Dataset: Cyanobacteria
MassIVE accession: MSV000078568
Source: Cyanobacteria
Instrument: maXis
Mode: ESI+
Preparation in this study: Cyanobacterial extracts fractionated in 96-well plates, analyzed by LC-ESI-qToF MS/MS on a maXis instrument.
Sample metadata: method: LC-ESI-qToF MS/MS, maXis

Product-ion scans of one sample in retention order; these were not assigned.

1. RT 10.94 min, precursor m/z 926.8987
+++ (50-100%) at m/z 494.5633.
++ (15-50%) at m/z 495.5679 496.5706.
+ (0-15%) at m/z 226.9515 456.8576 924.5690.

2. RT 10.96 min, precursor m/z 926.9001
+++ (50-100%) at m/z 494.5645.
++ (15-50%) at m/z 495.5719.
+ (0-15%) at m/z 226.9539 294.9381 362.9239 438.4970 496.5728 570.7742 800.7615.

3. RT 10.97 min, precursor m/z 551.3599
+++ (50-100%) at m/z 551.3527.
++ (15-50%) at m/z 122.0981.
+ (0-15%) at m/z 98.9051 175.1443 254.2809 442.2975 465.2491 481.2610 514.3058 549.4264.

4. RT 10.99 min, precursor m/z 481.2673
+++ (50-100%) at m/z 481.2615.
++ (15-50%) at m/z 441.2985.
+ (0-15%) at m/z 127.1505 184.8878 359.1540 442.2961 443.3087 461.4030 478.4966 479.2346.

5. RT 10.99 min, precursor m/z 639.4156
+++ (50-100%) at m/z 639.4089.
+ (0-15%) at m/z 283.2583 364.9405 365.2409 430.9145 489.2312 555.2341 569.3175 570.3179 636.7089.

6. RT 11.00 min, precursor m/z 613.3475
+++ (50-100%) at m/z 613.3419.
++ (15-50%) at m/z 610.6449 611.1773 611.3425 611.5779.
+ (0-15%) at m/z 149.0436 226.0487 301.1707 310.3617 358.2795.

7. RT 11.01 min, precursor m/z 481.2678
+++ (50-100%) at m/z 256.2669 441.2987 442.2975.
++ (15-50%) at m/z 122.0959 128.9475 217.1545 306.1679 352.7924 353.1251 356.1460.

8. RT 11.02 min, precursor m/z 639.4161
+++ (50-100%) at m/z 226.9483 569.3209.
++ (15-50%) at m/z 157.1670 194.9722 301.1805 311.2840 336.9265 443.3194 446.8885 637.3256.

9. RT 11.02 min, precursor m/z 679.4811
+++ (50-100%) at m/z 677.4902 677.5361 679.4825.
++ (15-50%) at m/z 126.0619 198.0516 226.9490 403.2872 613.3470 676.7767 677.4434.

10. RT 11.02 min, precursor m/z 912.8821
+++ (50-100%) at m/z 494.5648.
++ (15-50%) at m/z 226.9512 495.5686.
+ (0-15%) at m/z 430.9182 430.9609 496.5706 691.0463 742.8801 764.3320 880.8712.

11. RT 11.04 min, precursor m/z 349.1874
+++ (50-100%) at m/z 349.1839.
+ (0-15%) at m/z 71.8781 226.9591 282.8816 303.1529 329.2482 347.1350 347.3523.

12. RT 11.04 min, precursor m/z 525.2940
+++ (50-100%) at m/z 525.2917.
++ (15-50%) at m/z 184.8878 455.3070 522.5922 523.5995.
+ (0-15%) at m/z 160.0043 265.9674 283.3203 388.8520 467.2782.
